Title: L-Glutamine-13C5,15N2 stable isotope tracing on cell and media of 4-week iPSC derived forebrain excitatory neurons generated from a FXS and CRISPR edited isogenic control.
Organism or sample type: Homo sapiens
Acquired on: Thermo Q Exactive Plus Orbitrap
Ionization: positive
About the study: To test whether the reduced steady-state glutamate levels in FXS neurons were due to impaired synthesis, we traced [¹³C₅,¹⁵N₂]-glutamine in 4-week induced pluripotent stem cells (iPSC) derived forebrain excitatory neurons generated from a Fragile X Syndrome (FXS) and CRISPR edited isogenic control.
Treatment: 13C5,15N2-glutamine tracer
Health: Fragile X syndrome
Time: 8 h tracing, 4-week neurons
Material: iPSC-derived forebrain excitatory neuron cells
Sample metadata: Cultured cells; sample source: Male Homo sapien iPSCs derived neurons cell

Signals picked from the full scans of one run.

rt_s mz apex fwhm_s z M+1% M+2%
12 88.076 3.6e6 23 - - -
12 74.097 3.3e6 9 - - -
12 147.113 2.2e6 10 - - -
12 171.113 2.1e6 15 - - -
18 123.056 1.7e6 10 - - -
28 123.056 1.7e6 16 - - -
29 131.162 1.7e6 12 - - -
31 136.062 1.2e6 10 - - -
37 131.162 1.7e6 15 - - -
41 88.076 3.7e6 26 - - -
41 171.113 2.0e6 9 - - -
42 123.056 1.8e6 15 - - -
55 74.097 2.9e6 6 - - -
70 237.196 1.2e6 51 1 15 -
72 88.076 4.0e6 20 - - -
73 123.056 1.9e6 48 - - -
76 74.097 3.8e6 29 - - -
76 115.087 1.5e6 106 - - -
90 88.076 3.8e6 25 - - -
98 74.097 3.3e6 13 - - -
101 88.076 3.5e6 13 - - -
101 74.097 3.4e6 28 - - -
108 88.076 3.4e6 9 - - -
112 116.144 1.7e6 31 1 8 -
115 702.214 2.9e6 12 1 61 48
115 776.232 2.5e6 12 1 75 60
115 850.251 2.0e6 12 1 82 68
115 924.270 1.3e6 13 1 87 74
117 628.195 2.6e6 12 1 56 43
117 371.101 2.2e6 12 1 25 16
117 554.176 1.7e6 12 1 43 31
117 445.120 1.0e6 12 1 33 23
117 223.064 1.0e6 12 - - -
120 88.076 3.4e6 15 - - -
121 393.286 3.4e6 10 1 23 4
121 376.259 2.2e6 10 1 22 -
123 536.165 5.5e6 24 1 46 31
123 610.184 4.5e6 29 1 54 36
124 387.180 1.7e7 10 1 23 3
124 404.207 6.7e6 10 1 26 4
124 105.070 2.3e6 10 1 11 -
124 267.123 1.1e6 10 1 15 -
125 432.238 4.7e6 10 1 29 4
127 367.132 6.5e7 9 1 19 4
127 74.097 3.7e6 23 - - -
127 130.159 2.5e6 17 - - -
128 470.144 6.6e6 10 1 19 4
128 684.203 2.3e6 32 1 65 45
128 389.114 1.7e6 10 1 21 -
128 758.222 1.0e6 36 - - -
130 206.104 1.6e6 17 - - -
130 136.062 1.3e6 167 - - -
131 116.071 2.4e6 125 - - -
133 160.043 1.0e8 10 1 7 5
133 335.106 7.9e7 10 1 17 4
133 176.071 6.0e7 10 1 11 -
133 357.088 3.0e7 10 1 16 4
133 114.038 9.4e6 10 1 5 4
133 373.062 4.1e6 10 1 17 10
133 352.132 2.2e6 10 1 17 -
133 691.187 1.9e6 9 1 40 13
133 398.114 1.5e6 10 1 22 -
134 307.111 1.6e6 10 1 18 -
135 380.164 2.4e7 11 1 19 4
138 309.127 3.4e6 10 1 16 4
140 226.180 2.3e6 9 1 16 -
140 244.191 1.1e6 7 1 17 -
143 88.076 3.5e6 14 - - -
143 156.138 1.5e6 10 1 14 -
144 130.159 2.1e6 57 - - -
147 465.217 2.9e6 6 1 22 -
147 456.180 1.4e6 7 1 23 -
148 302.196 6.6e6 6 1 15 -
148 192.160 3.6e6 7 1 10 -
148 353.116 1.9e6 7 1 16 -
148 239.149 1.8e6 7 1 9 -
148 466.201 1.5e6 6 1 22 -
150 515.169 1.8e7 15 1 24 3
150 573.205 1.5e7 7 1 28 8
150 354.145 3.2e6 12 1 21 3
150 171.113 2.8e6 102 - - -
150 595.187 1.9e6 9 1 27 8
151 537.151 5.2e6 15 1 24 3
151 195.123 1.2e6 16 1 10 -
151 553.125 1.1e6 13 1 27 11
151 74.061 1.1e6 136 - - -
153 160.076 1.5e7 6 1 15 -
153 178.123 1.8e6 35 - - -
156 114.092 3.2e6 19 - - -
159 267.145 2.4e6 22 1 13 -
160 160.076 2.8e7 12 1 11 1
164 178.123 2.1e6 10 - - -
173 113.108 2.6e6 51 - - -
173 178.123 2.3e6 30 1 11 -
173 111.092 1.5e6 52 - - -
183 124.059 1.4e6 4 - - -
185 174.055 1.3e6 25 1 12 -
186 355.063 2.8e6 14 1 20 6
189 146.060 1.0e6 16 1 10 -
191 79.022 4.3e6 12 1 2 6
